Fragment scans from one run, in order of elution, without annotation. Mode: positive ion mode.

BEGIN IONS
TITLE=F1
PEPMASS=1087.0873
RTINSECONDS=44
922.008 100
166.086 34
923.013 19
924.009 8
710.670 8
366.148 7
366.240 7
238.079 7
295.148 7
188.070 7
905.561 7
922.135 5
168.098 4
END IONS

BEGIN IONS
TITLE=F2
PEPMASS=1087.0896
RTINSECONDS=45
922.009 100
166.084 29
923.014 26
924.029 7
354.684 5
678.872 5
892.128 5
120.080 4
167.088 4
925.021 3
END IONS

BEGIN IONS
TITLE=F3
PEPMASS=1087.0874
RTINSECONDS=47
922.008 100
166.087 30
923.017 28
699.312 7
419.098 6
924.018 5
922.163 5
END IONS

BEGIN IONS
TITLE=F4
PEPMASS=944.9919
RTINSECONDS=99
565.620 100
944.991 86
176.062 82
749.725 81
482.130 76
718.114 70
503.283 69
417.078 65
488.977 65
451.430 62
362.271 58
543.237 58
759.960 58
891.391 56
438.219 55
440.210 55
686.127 55
396.174 51
357.215 47
511.081 47
538.476 47
603.108 47
344.134 46
553.175 46
441.400 45
653.846 45
600.294 44
647.062 44
921.984 44
517.225 41
570.082 41
403.193 38
590.124 37
664.216 37
826.316 37
324.140 36
END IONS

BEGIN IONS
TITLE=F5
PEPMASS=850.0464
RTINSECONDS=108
808.003 100
809.014 22
125.098 16
440.123 15
554.433 14
300.163 13
444.102 13
290.078 13
458.230 12
628.119 12
571.641 11
496.230 11
507.175 11
695.999 11
368.141 10
625.073 10
156.074 10
680.058 10
738.230 10
527.169 9
549.049 9
549.292 9
595.182 9
808.284 9
456.037 9
521.080 9
634.147 9
759.752 9
264.164 8
546.170 8
560.149 8
397.260 8
711.816 8
808.171 8
832.276 8
622.333 8
END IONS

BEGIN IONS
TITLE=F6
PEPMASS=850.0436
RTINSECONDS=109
807.994 100
312.879 17
552.235 15
809.007 15
550.513 15
623.186 15
481.179 14
324.047 14
690.445 14
473.193 14
558.353 14
653.267 13
621.133 13
252.108 12
587.727 12
540.147 12
555.187 12
326.176 12
645.006 12
750.297 11
807.256 11
850.032 11
490.177 11
679.675 11
374.103 11
620.252 11
771.303 11
348.155 10
657.241 10
551.035 10
433.132 10
333.105 10
551.232 10
751.223 10
230.117 9
533.923 9
END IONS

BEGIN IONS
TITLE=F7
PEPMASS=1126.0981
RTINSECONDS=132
205.096 100
188.071 62
203.052 39
823.685 21
921.985 16
165.808 16
923.004 16
206.101 15
154.126 15
945.010 15
85.081 14
235.120 13
207.102 13
943.992 12
189.072 12
1016.207 12
882.470 11
922.026 11
923.548 11
848.939 11
285.113 10
880.729 10
143.078 10
146.061 10
922.147 10
944.185 10
570.519 9
802.327 9
623.107 9
841.985 9
160.113 8
520.282 8
692.045 8
188.228 8
527.156 8
207.128 8
END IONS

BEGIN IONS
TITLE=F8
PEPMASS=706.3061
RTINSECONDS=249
706.302 100
229.153 59
440.250 23
598.253 21
481.236 20
428.205 17
650.270 16
486.781 16
213.126 16
598.772 16
326.212 16
527.276 16
229.201 15
244.126 14
478.188 14
245.115 14
341.180 14
415.229 14
657.980 14
226.115 13
212.100 13
397.275 13
703.379 13
514.728 13
649.872 13
654.339 13
211.132 12
358.136 12
543.760 12
242.077 12
390.136 12
312.122 12
414.698 12
118.071 11
168.068 11
232.124 11
END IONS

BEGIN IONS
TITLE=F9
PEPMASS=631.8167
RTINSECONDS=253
230.113 100
213.121 61
365.217 42
229.152 23
609.331 20
231.117 18
599.305 14
183.149 14
226.117 13
338.231 13
328.226 13
337.224 13
522.280 11
230.153 10
133.061 10
397.164 10
213.086 10
610.345 9
263.138 9
162.049 9
197.136 9
217.132 9
277.152 8
527.324 8
549.269 8
503.198 8
239.825 8
567.207 8
503.274 7
613.344 7
491.258 7
541.515 7
545.812 7
551.763 7
629.325 7
233.127 7
END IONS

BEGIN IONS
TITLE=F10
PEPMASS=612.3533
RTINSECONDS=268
199.143 100
344.178 91
298.215 47
583.322 44
227.102 39
287.147 37
245.113 36
345.188 34
230.115 29
259.152 28
174.058 26
171.148 26
553.260 23
229.156 22
518.207 20
585.322 20
228.107 20
201.119 19
326.171 19
169.130 18
217.111 18
172.178 17
116.068 17
148.059 17
427.265 17
337.222 16
342.186 16
133.061 16
197.168 16
442.262 15
544.267 15
455.275 15
243.131 15
229.130 15
347.691 15
508.115 15
END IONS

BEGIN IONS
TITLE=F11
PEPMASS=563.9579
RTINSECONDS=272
508.227 100
230.113 79
492.735 74
507.726 72
555.227 56
199.141 54
549.776 48
392.673 46
294.196 42
443.737 42
502.730 42
384.693 42
459.236 40
464.245 40
137.076 39
505.993 39
201.119 38
284.197 38
300.190 38
482.505 38
142.159 37
292.164 37
352.261 37
507.246 37
508.743 36
515.221 36
517.261 36
524.261 36
439.677 36
548.849 36
229.152 35
291.166 35
342.168 35
558.259 35
184.105 34
287.133 34
END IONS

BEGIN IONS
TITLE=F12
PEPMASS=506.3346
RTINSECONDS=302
506.336 100
332.011 50
341.962 40
445.360 38
176.070 37
187.035 37
304.952 35
409.058 33
386.255 31
504.193 31
248.093 31
355.133 31
371.930 31
149.011 30
184.994 30
282.183 30
290.986 30
313.207 30
370.035 30
296.893 29
386.114 29
296.951 28
339.229 28
446.985 28
292.171 28
376.221 28
253.951 27
424.151 27
386.989 27
406.317 27
260.907 26
384.276 26
459.299 26
361.250 26
397.180 26
262.013 24
END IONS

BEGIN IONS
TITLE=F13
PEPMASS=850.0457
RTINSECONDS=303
808.003 100
344.190 14
157.089 14
549.725 13
486.255 12
314.185 11
315.159 11
365.221 11
255.776 11
134.019 11
303.953 11
359.243 10
591.308 10
808.912 10
245.246 10
262.979 10
344.098 10
575.454 10
769.631 10
338.204 9
559.891 9
682.310 9
199.119 9
245.109 9
347.654 9
441.981 9
460.804 9
726.010 9
525.833 8
207.998 8
644.971 8
847.543 8
563.226 8
710.824 8
774.630 8
578.931 8
END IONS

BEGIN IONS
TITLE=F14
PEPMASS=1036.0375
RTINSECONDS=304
943.986 100
115.037 61
526.498 24
945.007 18
527.498 14
905.011 13
499.201 13
680.727 12
493.267 12
943.909 12
680.852 11
135.004 11
500.197 11
843.930 11
116.043 11
944.157 10
862.447 10
946.009 10
969.710 10
392.456 10
179.016 9
551.997 9
657.281 9
824.049 9
952.215 9
268.192 9
832.958 9
817.812 9
823.433 9
884.945 9
657.134 9
790.931 8
676.176 8
825.128 8
567.020 8
912.940 8
END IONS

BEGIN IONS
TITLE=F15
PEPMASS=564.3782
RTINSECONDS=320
564.377 100
174.029 26
211.046 25
333.200 23
289.121 22
543.057 22
302.036 21
385.134 21
401.435 21
502.565 21
169.134 20
305.129 20
316.993 20
384.904 19
131.003 19
169.023 19
416.843 19
379.076 18
235.031 17
311.250 17
430.138 17
430.744 17
300.880 17
392.952 17
397.149 17
149.011 16
161.018 16
173.084 16
293.222 16
309.167 16
416.928 16
215.134 15
299.192 15
175.030 15
378.163 14
412.846 14
END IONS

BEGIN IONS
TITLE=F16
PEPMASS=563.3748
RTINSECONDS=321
563.377 100
273.890 11
432.789 11
336.047 9
378.960 8
411.063 8
412.891 8
145.020 8
229.162 8
347.161 8
293.205 8
221.109 7
561.345 7
311.141 7
421.058 7
329.033 7
388.250 7
397.961 7
415.156 7
289.130 7
329.964 7
340.842 7
385.162 7
206.009 7
207.068 6
332.895 6
251.118 6
330.184 6
362.873 6
377.228 6
471.219 6
339.141 6
264.141 6
302.177 6
364.841 6
517.207 6
END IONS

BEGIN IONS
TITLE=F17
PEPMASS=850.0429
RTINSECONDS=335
807.991 100
537.945 16
582.984 15
236.065 14
415.796 13
464.970 13
164.916 13
460.996 13
581.335 13
771.921 13
443.294 13
636.913 13
808.090 13
324.885 12
577.526 12
641.175 12
515.974 12
570.842 11
600.148 11
764.846 11
812.313 11
513.232 11
574.930 11
576.943 10
598.071 10
645.248 10
480.050 10
705.645 10
439.018 10
565.379 10
614.985 10
635.990 10
640.928 10
686.096 9
808.143 9
815.330 9
END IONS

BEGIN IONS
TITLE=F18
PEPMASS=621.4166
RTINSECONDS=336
621.415 100
131.003 12
420.862 12
240.145 12
364.841 12
297.143 12
537.531 12
99.078 12
102.055 12
458.005 11
211.843 11
150.061 11
583.825 11
233.042 10
413.268 10
397.093 10
472.152 10
563.396 10
162.974 10
547.122 9
549.087 9
317.007 9
453.756 9
606.388 9
231.987 8
471.137 8
498.212 8
415.087 8
377.147 8
293.828 8
151.010 7
294.319 7
335.876 7
378.202 7
365.172 7
419.228 7
END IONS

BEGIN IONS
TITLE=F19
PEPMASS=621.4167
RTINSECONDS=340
621.416 100
413.278 21
131.005 20
97.098 20
234.949 18
372.091 17
457.970 17
175.981 16
129.098 16
138.041 16
383.065 15
396.000 14
515.346 14
493.109 14
263.066 13
351.426 13
313.090 13
323.210 13
148.071 13
329.949 13
535.527 13
175.033 13
336.171 13
132.992 12
148.117 12
455.969 12
495.969 12
202.989 12
207.056 12
393.966 12
370.946 11
415.962 11
539.998 11
245.227 11
277.150 11
385.056 11
END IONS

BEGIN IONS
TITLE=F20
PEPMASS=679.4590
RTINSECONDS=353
679.457 100
269.192 14
439.468 14
373.062 14
637.204 14
309.177 13
381.305 13
581.042 13
538.554 13
561.213 12
419.241 12
324.946 12
397.224 12
578.242 12
151.010 11
257.110 11
206.976 11
463.197 11
504.126 11
176.063 11
575.030 11
531.294 11
621.143 11
392.933 10
549.049 10
529.006 10
584.997 10
623.067 9
649.127 9
322.203 9
293.066 9
423.325 9
460.757 9
193.089 9
272.841 9
343.145 9
END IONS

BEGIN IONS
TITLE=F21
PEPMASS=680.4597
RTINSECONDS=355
680.464 100
112.999 20
99.076 19
480.991 19
169.020 18
345.186 18
597.108 18
670.126 17
589.009 15
628.976 15
265.008 15
414.277 15
460.710 14
652.220 14
416.834 14
541.228 14
678.910 13
485.265 13
590.825 13
193.031 13
377.232 13
584.199 13
677.867 13
313.199 12
491.089 12
350.990 12
544.777 12
485.059 12
151.003 11
375.208 11
493.005 11
620.866 11
678.090 11
385.224 11
441.224 11
184.075 10
END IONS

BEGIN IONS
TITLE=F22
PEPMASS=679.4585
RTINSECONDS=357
679.459 100
165.795 17
461.982 14
539.592 13
296.027 12
164.926 11
167.023 11
326.208 10
476.429 10
547.104 10
325.013 10
604.857 10
677.349 10
87.047 10
209.120 10
163.126 9
406.232 9
295.104 9
663.022 9
321.860 9
324.179 9
365.164 9
130.083 8
264.264 8
339.214 8
468.999 8
547.871 8
205.164 8
271.172 8
341.087 8
208.963 8
632.625 8
262.142 8
455.023 7
492.058 7
535.872 7
END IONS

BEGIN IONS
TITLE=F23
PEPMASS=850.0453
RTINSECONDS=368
437.190 100
807.998 22
438.194 13
439.194 9
809.003 6
383.205 5
133.097 5
151.003 5
415.202 5
173.097 5
229.045 5
175.127 4
316.041 4
649.831 4
438.294 4
220.043 4
562.009 4
417.009 4
426.016 4
440.653 4
791.356 4
437.104 4
548.030 4
176.068 4
384.093 4
531.281 4
734.966 4
281.138 4
725.067 3
129.058 3
277.051 3
761.068 3
319.159 3
448.853 3
782.317 3
194.999 3
END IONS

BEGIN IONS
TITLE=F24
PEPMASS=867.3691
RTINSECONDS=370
453.168 100
454.169 36
455.166 22
437.185 7
345.674 6
453.311 6
564.878 6
278.903 6
253.267 5
736.945 5
452.677 5
115.035 5
456.180 5
607.162 5
437.227 5
589.791 5
343.069 5
714.953 4
187.109 4
463.085 4
628.797 4
458.532 4
588.233 4
82.980 4
454.225 4
352.821 4
406.244 4
858.983 4
438.198 4
786.850 4
844.028 4
330.997 4
366.955 4
456.691 4
466.896 4
713.445 4
END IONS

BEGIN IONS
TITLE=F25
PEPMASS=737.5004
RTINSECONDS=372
737.496 100
437.192 11
735.333 11
145.060 11
294.971 10
428.280 9
164.003 9
117.093 9
377.220 8
608.907 8
358.117 8
371.156 8
175.135 7
233.182 7
311.187 7
324.150 7
445.842 7
548.858 7
414.237 7
663.043 7
679.011 7
339.016 7
339.280 7
413.258 7
467.180 7
197.123 6
661.871 6
522.456 6
576.928 6
349.257 6
552.212 6
583.858 6
639.042 6
641.124 6
439.198 6
473.712 6
END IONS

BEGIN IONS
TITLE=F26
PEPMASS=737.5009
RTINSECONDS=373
737.500 100
692.729 10
291.169 7
505.448 7
230.159 7
677.049 6
561.995 6
205.124 6
684.581 6
472.990 6
232.290 6
545.064 6
416.197 6
403.668 5
425.987 5
182.128 5
561.740 5
589.115 5
372.901 5
462.166 5
682.969 5
140.997 5
614.226 5
481.336 5
604.182 5
609.172 5
610.998 5
520.086 5
656.054 5
714.353 5
569.186 5
325.353 4
388.798 4
534.801 4
190.995 4
291.217 4
END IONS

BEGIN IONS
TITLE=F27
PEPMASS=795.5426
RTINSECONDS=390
795.533 100
297.342 15
175.127 14
166.980 13
433.074 13
293.208 12
705.027 12
82.948 12
566.826 12
741.344 11
587.038 11
117.090 11
162.049 11
515.409 11
641.069 11
680.115 10
475.752 10
606.051 10
435.186 10
495.504 10
513.025 10
404.036 9
508.057 9
588.469 9
621.936 9
672.474 9
368.247 9
536.185 9
629.400 9
751.926 9
284.143 9
379.990 9
641.346 9
667.380 9
107.968 8
365.270 8
END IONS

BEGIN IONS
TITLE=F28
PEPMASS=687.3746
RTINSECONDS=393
409.187 100
410.186 57
353.161 35
335.153 32
353.202 19
354.165 16
595.332 16
551.012 13
146.092 13
401.116 12
411.191 12
607.279 12
315.243 11
366.788 11
685.443 11
550.494 11
417.187 11
427.195 11
221.218 11
411.083 11
497.249 11
512.291 11
661.329 11
324.165 10
461.128 10
398.878 10
470.214 10
219.209 10
456.886 10
125.131 10
162.043 10
318.155 9
331.153 9
356.836 9
207.866 9
298.247 9
END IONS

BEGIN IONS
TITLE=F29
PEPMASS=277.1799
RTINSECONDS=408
224.126 100
195.089 71
150.093 55
152.107 38
149.023 23
178.126 23
109.062 20
194.080 19
169.054 15
106.074 15
167.072 15
94.062 15
136.080 14
251.152 14
77.035 14
129.071 14
163.067 14
136.114 14
203.110 14
133.065 13
218.113 13
109.101 13
95.060 12
99.078 12
110.095 12
182.119 12
190.084 12
162.104 12
227.075 12
173.094 12
233.136 11
119.089 11
204.956 11
115.056 11
187.098 11
136.130 11
END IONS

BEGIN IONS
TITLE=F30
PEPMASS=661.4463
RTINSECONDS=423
661.450 100
313.356 20
500.281 19
495.261 14
129.105 14
167.139 14
200.101 13
270.848 12
317.138 12
242.201 12
109.103 12
389.163 11
218.868 11
426.291 11
149.009 11
292.307 11
343.895 11
365.863 11
589.183 11
201.121 10
607.446 10
136.072 10
487.071 10
132.099 10
200.135 10
399.267 10
490.728 10
207.022 9
551.325 9
571.217 9
439.197 9
467.231 9
353.102 9
384.073 9
415.926 9
504.380 8
END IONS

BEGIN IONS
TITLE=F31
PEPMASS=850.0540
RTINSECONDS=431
808.002 100
205.036 17
467.214 16
809.012 15
298.972 15
239.093 14
309.167 14
73.899 14
448.819 13
757.523 13
164.923 13
809.132 13
237.981 12
242.275 12
759.418 12
641.078 12
577.539 12
695.044 12
718.929 12
808.125 12
316.207 11
552.305 11
413.250 11
504.264 10
681.028 10
734.276 10
738.592 10
519.071 10
627.869 10
808.188 10
585.978 9
717.997 9
806.104 9
602.215 9
617.191 9
687.444 9
END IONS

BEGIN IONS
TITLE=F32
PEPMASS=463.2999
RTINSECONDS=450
463.302 100
91.052 14
316.200 13
181.123 12
350.227 12
243.056 11
424.205 11
242.285 10
419.236 10
228.140 10
173.094 10
279.182 10
419.171 10
299.220 9
289.040 9
327.239 9
406.263 9
439.843 9
273.002 8
223.171 8
135.001 8
337.156 8
235.864 7
341.308 7
452.203 7
433.194 7
433.277 7
276.928 7
430.191 6
317.106 6
327.178 5
289.161 5
420.389 5
278.137 5
END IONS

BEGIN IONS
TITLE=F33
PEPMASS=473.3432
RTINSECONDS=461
473.342 100
413.201 13
159.119 11
343.205 8
445.515 7
226.216 7
285.159 7
413.727 7
455.328 7
309.051 7
133.947 6
167.070 6
221.109 6
257.186 6
139.118 6
220.140 6
234.142 6
388.144 6
135.119 6
329.162 6
331.207 6
131.000 6
324.365 6
358.147 6
387.134 6
233.042 5
363.146 5
177.983 5
213.089 5
339.218 5
164.936 5
165.053 5
287.221 5
266.044 5
435.149 5
471.253 5
END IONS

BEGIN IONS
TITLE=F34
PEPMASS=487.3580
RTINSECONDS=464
487.360 100
291.131 27
195.066 15
104.989 13
105.071 13
289.158 13
371.156 13
439.209 12
181.096 11
225.075 11
368.136 10
245.121 10
212.976 10
228.978 10
429.309 10
283.272 9
243.918 9
433.955 9
277.219 9
283.882 9
333.316 9
447.194 9
301.017 9
347.242 8
157.082 8
267.092 8
329.999 8
373.188 8
485.365 8
124.051 8
164.928 7
254.975 7
248.080 7
419.224 7
319.155 7
357.173 7
END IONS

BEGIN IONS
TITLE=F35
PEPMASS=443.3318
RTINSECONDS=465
443.332 100
165.091 17
181.121 12
340.904 10
395.462 9
399.223 9
293.174 8
401.267 8
133.051 8
325.985 7
290.945 7
441.366 7
427.383 7
193.232 7
325.227 7
150.063 7
284.264 7
208.041 6
205.070 6
305.045 6
385.184 6
346.872 6
229.035 5
283.259 5
380.179 5
145.051 5
308.852 5
420.694 5
165.110 4
367.233 4
441.312 4
END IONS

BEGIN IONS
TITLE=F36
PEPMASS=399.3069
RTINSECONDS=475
399.305 100
249.225 17
364.238 11
335.781 11
111.038 10
179.972 9
213.949 9
320.147 9
283.251 8
278.084 8
291.197 7
286.265 7
397.236 7
120.918 6
323.346 6
286.211 6
243.965 6
225.135 6
240.907 6
343.235 5
177.127 5
284.267 5
340.277 5
327.193 4
397.297 3
END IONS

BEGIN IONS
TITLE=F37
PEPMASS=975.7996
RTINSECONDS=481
313.355 100
314.360 38
311.249 20
296.329 12
313.154 10
265.730 9
194.123 8
175.180 8
947.149 8
356.066 8
320.225 8
411.256 8
566.831 8
317.014 8
430.224 8
449.202 7
245.937 7
665.953 7
297.338 6
471.240 6
854.728 6
312.257 6
899.642 6
282.193 6
310.300 6
551.283 6
296.355 6
591.516 6
685.413 6
307.871 6
593.485 6
778.485 6
820.993 5
201.118 5
522.097 5
573.281 5
END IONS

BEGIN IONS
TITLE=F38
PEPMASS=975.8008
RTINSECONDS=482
313.356 100
314.360 32
296.329 17
504.617 9
620.568 9
315.388 9
653.836 8
315.953 8
351.784 8
311.292 7
175.883 7
312.264 7
313.308 7
853.706 7
855.461 7
412.507 7
467.094 7
182.015 7
459.797 6
644.137 6
687.471 6
462.281 6
811.463 6
316.035 6
685.413 6
714.794 6
386.715 6
443.189 6
707.008 6
762.516 6
166.033 6
483.209 6
762.395 6
291.224 5
694.625 5
739.451 5
END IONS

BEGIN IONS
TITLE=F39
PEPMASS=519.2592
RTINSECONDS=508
519.259 100
516.360 19
97.108 16
345.216 14
120.076 11
346.217 11
304.074 11
517.257 11
101.061 10
177.127 10
166.087 9
282.728 9
288.145 9
298.347 9
179.066 9
299.211 9
230.192 9
321.172 8
224.179 8
409.180 8
517.367 8
197.118 8
284.254 8
364.189 8
380.250 8
461.333 8
461.205 8
149.023 7
251.041 7
281.169 7
459.158 7
462.166 7
379.177 7
475.297 7
493.263 7
303.212 7
END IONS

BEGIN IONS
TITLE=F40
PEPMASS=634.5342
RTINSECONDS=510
353.265 100
304.256 47
354.268 22
242.294 20
519.256 20
137.071 15
632.211 14
632.359 14
230.008 13
156.952 13
355.283 13
293.236 13
305.257 13
305.991 12
357.121 12
161.081 12
195.091 11
309.240 11
140.067 11
350.268 11
165.851 11
189.802 11
307.122 11
356.273 11
389.163 11
354.317 11
299.195 10
465.351 10
166.931 10
565.010 10
520.336 10
322.089 10
615.330 10
493.338 9
371.164 9
192.912 9
END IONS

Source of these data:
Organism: Pseudomonas aeruginosa
Mass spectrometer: maXis
Preparation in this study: Isolates grown on Todd Hewitt agar plates, extracted and analyzed by LC-MS on a maXis qTOF.
Medium: Todd Hewitt agar
Material: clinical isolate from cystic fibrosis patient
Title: CF Strains Todd Hewitt Agar
